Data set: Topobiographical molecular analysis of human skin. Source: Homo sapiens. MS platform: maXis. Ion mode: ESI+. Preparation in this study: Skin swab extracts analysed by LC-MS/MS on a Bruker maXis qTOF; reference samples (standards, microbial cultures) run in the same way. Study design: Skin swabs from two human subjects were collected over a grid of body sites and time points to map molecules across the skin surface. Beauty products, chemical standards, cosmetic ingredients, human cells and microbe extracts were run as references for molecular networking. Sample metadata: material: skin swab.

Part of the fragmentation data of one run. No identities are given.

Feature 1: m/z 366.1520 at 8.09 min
116.065; 922
128.949; 884
135.107; 730
164.017; 730
164.917; 730
239.238; 730
244.110; 999
269.223; 884
272.837; 730
293.175; 730
318.148; 807
350.384; 845

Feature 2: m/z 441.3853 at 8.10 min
93.076; 523
123.115; 523
135.113; 547
143.069; 571
157.107; 642
173.154; 523
177.132; 523
177.162; 523
180.191; 618
225.165; 547
248.860; 595
270.219; 523
339.162; 523
439.349; 999

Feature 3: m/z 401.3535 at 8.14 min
107.089; 727
115.051; 575
119.083; 575
121.103; 666
133.062; 606
151.112; 666
160.081; 575
203.173; 575
207.217; 636
250.147; 636
252.878; 575
259.247; 666
383.084; 697
399.269; 999

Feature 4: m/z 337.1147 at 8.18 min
217.824; 799
295.040; 999
335.161; 839

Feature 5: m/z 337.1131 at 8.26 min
107.967; 791
212.050; 874
299.308; 999
335.070; 999

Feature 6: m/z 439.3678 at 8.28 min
95.082; 861
99.081; 723
107.083; 861
113.098; 896
125.095; 827
149.092; 723
163.071; 758
167.184; 758
199.149; 758
225.159; 758
225.263; 793
285.029; 861
285.963; 758
437.350; 999

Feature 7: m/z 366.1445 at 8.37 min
109.061; 202
237.976; 202
243.098; 617
244.106; 191
252.888; 202
275.187; 202
285.234; 223
285.270; 138
320.881; 223
362.178; 213
366.139; 999

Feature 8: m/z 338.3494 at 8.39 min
143.001; 735
171.154; 617
184.174; 647
184.889; 588
296.299; 588
303.306; 558
319.224; 617
321.319; 558
322.316; 999
336.275; 558

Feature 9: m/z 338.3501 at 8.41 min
96.088; 379
109.100; 637
123.113; 362
139.110; 655
156.139; 396
157.145; 569
163.150; 362
184.165; 655
240.230; 551
282.286; 379
305.242; 345
321.319; 724
322.320; 999
336.721; 396

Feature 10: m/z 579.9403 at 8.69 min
117.089; 175
141.112; 143
173.153; 135
233.174; 127
269.714; 183
289.233; 191
405.327; 143
568.931; 430
569.430; 310
569.929; 167
571.424; 135
571.907; 179
577.446; 999
577.946; 665

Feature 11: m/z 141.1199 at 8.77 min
112.086; 999
113.090; 80
115.964; 174
121.041; 107
130.955; 103

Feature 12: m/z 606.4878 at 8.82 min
118.091; 338
158.962; 310
233.177; 324
269.722; 338
272.190; 394
289.243; 324
296.890; 380
304.229; 352
327.758; 352
337.268; 310
356.780; 647
372.281; 324
597.957; 999
598.450; 506

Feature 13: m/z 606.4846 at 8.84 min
115.114; 306
117.091; 282
173.149; 508
298.736; 371
307.748; 209
394.306; 218
442.129; 201
465.339; 218
521.214; 242
557.721; 201
597.952; 999
598.456; 387
598.952; 677
599.453; 363

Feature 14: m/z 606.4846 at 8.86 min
141.112; 225
173.155; 459
252.186; 351
269.709; 216
298.736; 234
377.246; 207
446.332; 216
485.358; 225
597.953; 999
598.459; 702
598.959; 666
600.437; 324
600.932; 369
604.869; 279

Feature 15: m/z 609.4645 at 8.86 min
173.155; 204
185.130; 112
231.195; 154
298.740; 183
322.914; 112
423.364; 191
597.957; 270
598.456; 233
600.425; 171
600.933; 121
606.469; 999
606.971; 824
607.339; 154
607.472; 462

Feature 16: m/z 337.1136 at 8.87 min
224.881; 908
256.928; 999
335.193; 862

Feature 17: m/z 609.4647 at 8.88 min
173.152; 147
175.133; 120
214.152; 98
243.181; 89
291.221; 117
299.242; 89
597.951; 317
598.453; 575
598.961; 209
600.436; 166
601.938; 92
606.468; 578
606.968; 999
607.467; 627

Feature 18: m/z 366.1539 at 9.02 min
141.112; 833
149.129; 833
151.095; 916
197.972; 999
208.986; 874
243.108; 583
364.178; 791
364.296; 874

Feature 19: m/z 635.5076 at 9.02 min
115.112; 409
175.133; 333
176.131; 348
215.048; 363
231.191; 424
301.223; 469
378.271; 378
615.463; 348
623.424; 424
626.976; 832
627.464; 515
627.976; 500
628.463; 348
633.538; 999

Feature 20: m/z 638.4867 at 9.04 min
117.092; 128
159.142; 109
214.154; 163
231.194; 187
385.794; 109
626.971; 330
627.475; 365
627.978; 140
628.488; 128
629.449; 276
629.955; 136
635.487; 999
635.990; 902
636.488; 626

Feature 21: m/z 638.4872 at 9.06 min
141.113; 109
173.151; 114
298.736; 74
299.243; 103
309.239; 103
626.974; 215
627.476; 215
627.976; 98
628.477; 109
629.449; 182
635.489; 838
635.989; 999
636.490; 381
636.603; 82

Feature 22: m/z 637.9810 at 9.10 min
115.112; 172
173.154; 130
231.193; 120
233.172; 85
299.242; 71
626.976; 373
627.473; 286
627.981; 71
628.481; 91
629.447; 69
629.961; 91
634.544; 79
635.486; 999
635.990; 865

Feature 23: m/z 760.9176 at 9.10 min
115.113; 119
117.090; 140
173.151; 113
174.153; 107
175.130; 174
231.194; 146
257.238; 110
298.740; 113
429.279; 101
753.232; 168
754.900; 113
758.575; 999
758.907; 902
759.241; 576

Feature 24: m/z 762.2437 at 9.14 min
117.090; 169
173.153; 313
175.131; 148
231.196; 262
233.177; 161
752.897; 148
753.576; 174
758.568; 322
758.911; 944
759.243; 893
759.573; 432
759.910; 229
760.227; 999
760.560; 919

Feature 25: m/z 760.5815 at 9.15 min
117.091; 200
173.154; 366
175.130; 115
231.195; 115
233.173; 200
269.721; 149
289.239; 183
369.268; 129
737.498; 176
753.216; 146
753.920; 122
757.033; 115
758.573; 999
758.911; 962

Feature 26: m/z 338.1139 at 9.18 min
123.080; 999
137.855; 820
206.974; 857

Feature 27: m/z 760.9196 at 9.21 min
115.110; 79
117.089; 153
173.153; 214
176.135; 104
231.197; 158
233.171; 145
250.903; 92
313.196; 76
753.561; 112
755.554; 86
758.210; 122
758.574; 836
758.909; 999
759.242; 514

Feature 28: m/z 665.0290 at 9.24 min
115.111; 515
117.091; 999
173.151; 624
505.328; 484
612.915; 593
655.993; 671
656.500; 593
657.002; 889
658.224; 702
658.483; 578
659.231; 608
662.481; 515
662.741; 608
663.470; 671

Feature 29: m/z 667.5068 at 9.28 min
115.113; 99
117.087; 88
173.152; 174
227.199; 62
231.196; 69
233.173; 96
655.999; 131
656.501; 77
658.471; 63
658.966; 78
659.466; 55
664.510; 999
665.012; 835
665.517; 378

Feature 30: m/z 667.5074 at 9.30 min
115.111; 218
117.092; 107
173.154; 133
227.200; 118
233.175; 83
299.240; 72
409.273; 94
656.006; 81
656.496; 105
659.476; 72
664.512; 999
665.013; 875
665.206; 72
665.513; 529

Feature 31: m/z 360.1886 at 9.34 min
105.033; 324
107.966; 43
135.080; 45
163.075; 999
163.107; 47
164.081; 109
165.082; 83
176.969; 45
191.930; 50
192.942; 47
277.179; 57

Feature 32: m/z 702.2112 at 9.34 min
115.111; 228
173.154; 217
233.172; 217
340.937; 211
365.137; 211
445.309; 183
694.854; 502
695.193; 348
695.528; 200
698.541; 223
698.693; 245
699.589; 194
700.178; 228
700.532; 999

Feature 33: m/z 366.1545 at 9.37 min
156.124; 558
161.117; 588
204.249; 647
240.918; 588
243.104; 999
279.913; 617
319.231; 647
319.305; 617
323.193; 588

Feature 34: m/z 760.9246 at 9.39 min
115.112; 157
117.091; 130
173.153; 245
175.133; 74
231.196; 146
233.173; 134
298.737; 72
752.900; 71
753.230; 137
753.897; 99
758.574; 711
758.721; 72
758.908; 999
759.243; 608

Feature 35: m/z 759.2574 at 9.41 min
115.111; 423
117.091; 999
173.152; 570
175.131; 312
231.193; 288
232.194; 229
233.174; 411
349.253; 229
752.902; 247
753.227; 317
753.561; 300
754.882; 364
755.212; 388
755.543; 276

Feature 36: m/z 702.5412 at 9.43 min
115.109; 175
133.087; 128
173.153; 212
175.134; 182
231.193; 323
233.174; 269
311.289; 158
365.133; 128
694.859; 128
695.529; 145
696.511; 155
699.035; 165
700.524; 999
700.861; 790

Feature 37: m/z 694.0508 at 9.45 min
173.152; 687
233.170; 462
292.299; 698
298.739; 752
300.286; 462
328.321; 848
346.328; 580
661.658; 526
676.659; 558
677.658; 505
678.670; 999
679.690; 548
691.499; 891
692.529; 548

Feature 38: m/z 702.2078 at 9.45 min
115.113; 164
117.090; 298
173.152; 198
175.130; 191
283.263; 134
365.139; 124
446.314; 127
694.850; 208
695.194; 171
695.534; 168
695.855; 241
698.996; 144
699.488; 134
700.527; 999

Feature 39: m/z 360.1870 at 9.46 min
105.033; 230
106.038; 90
107.965; 114
129.983; 58
163.074; 999
164.080; 117
165.079; 61
191.110; 58
275.127; 56
321.119; 56
323.218; 61

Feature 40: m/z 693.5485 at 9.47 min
117.090; 419
173.151; 999
231.194; 619
232.200; 447
233.175; 447
264.273; 419
292.302; 495
298.736; 580
676.664; 571
678.678; 733
685.019; 542
687.495; 866
689.006; 438
691.501; 514

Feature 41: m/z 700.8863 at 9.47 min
115.112; 449
117.090; 456
173.153; 629
175.134; 441
233.176; 567
679.674; 409
694.862; 519
695.517; 393
695.857; 535
697.183; 637
697.512; 385
697.684; 393
698.481; 999
698.988; 897

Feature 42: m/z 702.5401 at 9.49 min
117.090; 325
173.152; 420
175.131; 208
231.192; 170
233.177; 269
269.721; 182
283.265; 159
387.270; 163
696.527; 219
698.483; 178
698.983; 288
699.487; 265
700.528; 991
700.868; 999

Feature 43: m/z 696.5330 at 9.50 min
115.113; 99
117.090; 91
173.153; 218
264.268; 92
282.273; 108
292.298; 84
300.288; 102
678.677; 160
685.022; 112
685.517; 129
693.530; 838
694.031; 999
694.532; 556
695.026; 86

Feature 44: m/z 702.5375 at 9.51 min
117.092; 209
173.155; 448
175.132; 228
231.194; 266
233.177; 296
347.275; 198
695.186; 342
695.526; 277
697.178; 182
698.487; 198
698.984; 384
700.532; 980
700.868; 999
700.996; 213

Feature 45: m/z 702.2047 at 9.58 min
115.110; 155
173.153; 195
175.135; 193
233.173; 183
283.262; 140
298.746; 170
311.291; 155
694.861; 268
695.195; 200
695.522; 185
696.507; 150
696.840; 150
697.848; 163
700.531; 999

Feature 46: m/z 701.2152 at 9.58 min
115.112; 999
173.152; 622
175.130; 764
233.176; 603
694.859; 509
695.197; 481
695.517; 528
695.850; 546
696.508; 509
696.838; 528
697.686; 877
698.031; 698
698.492; 471
698.989; 594

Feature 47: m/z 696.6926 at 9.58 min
115.112; 354
117.090; 305
173.152; 654
175.132; 283
233.177; 243
264.266; 243
269.720; 234
289.235; 239
678.670; 270
693.531; 902
694.030; 999
694.537; 340
694.864; 261
696.687; 840

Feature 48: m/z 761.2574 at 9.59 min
115.111; 156
117.090; 171
173.153; 360
175.132; 94
231.193; 234
233.174; 115
752.910; 124
753.575; 98
754.885; 107
755.212; 98
758.575; 672
758.909; 999
759.244; 865
759.576; 453

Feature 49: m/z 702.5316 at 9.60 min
115.112; 151
117.091; 149
173.152; 140
175.131; 201
289.236; 108
311.298; 176
543.391; 95
694.859; 169
695.194; 144
695.859; 101
698.507; 126
700.530; 654
700.614; 99
700.866; 999

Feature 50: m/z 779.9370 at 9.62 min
115.080; 105
115.112; 227
117.090; 161
159.142; 87
173.152; 182
231.195; 182
233.173; 196
291.214; 87
389.257; 175
772.584; 133
774.499; 105
777.575; 94
777.927; 643
778.257; 999

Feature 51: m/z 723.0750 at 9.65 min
123.939; 330
173.150; 349
327.066; 311
579.357; 320
705.502; 999
706.507; 942
707.505; 283
714.533; 396
716.523; 358
719.627; 433
720.206; 320
721.318; 895
721.528; 716
721.563; 358

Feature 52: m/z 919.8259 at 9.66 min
259.936; 450
319.935; 475
321.932; 533
565.964; 999
601.523; 658
603.532; 583
604.538; 266
627.960; 258
638.948; 266
677.975; 691
789.997; 383
885.793; 358
916.640; 266
916.742; 241

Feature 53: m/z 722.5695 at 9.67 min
115.108; 223
173.153; 375
380.750; 250
453.219; 276
579.357; 500
705.501; 999
706.504; 509
714.032; 526
714.536; 348
716.783; 268
719.043; 294
720.611; 241
720.783; 276
721.037; 268

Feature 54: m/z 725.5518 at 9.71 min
173.153; 91
175.133; 108
579.357; 149
580.348; 103
706.508; 179
714.022; 98
714.532; 88
721.319; 131
721.854; 81
722.330; 81
722.552; 875
723.051; 999
723.318; 134
723.557; 429

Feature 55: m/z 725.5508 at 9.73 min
115.113; 93
117.091; 67
173.153; 93
175.130; 67
231.196; 49
579.359; 70
705.495; 100
706.500; 76
714.529; 70
722.317; 63
722.551; 999
723.052; 911
723.560; 641
723.667; 50

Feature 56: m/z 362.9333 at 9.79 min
105.034; 594
158.957; 319
163.076; 999
164.080; 666
165.078; 333
226.949; 217
244.100; 333

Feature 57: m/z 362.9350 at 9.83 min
105.031; 890
107.964; 390
151.098; 406
158.965; 421
163.076; 999
164.081; 609
192.940; 234
243.101; 297

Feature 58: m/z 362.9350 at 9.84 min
105.035; 288
155.179; 333
158.962; 863
159.971; 288
163.075; 999
164.076; 575
201.126; 288
226.949; 469
232.931; 288
243.101; 363
294.934; 288
347.322; 257

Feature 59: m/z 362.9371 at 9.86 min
105.033; 244
107.965; 160
123.941; 130
158.962; 420
163.075; 999
164.075; 175
226.953; 412
232.897; 145
243.107; 297
319.286; 130

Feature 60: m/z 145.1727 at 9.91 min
86.954; 45
100.111; 999
101.115; 97
101.951; 47
103.955; 88
105.952; 52
116.971; 54
118.967; 72
120.963; 52
121.966; 171
123.965; 70
128.143; 61
128.952; 58
133.960; 79
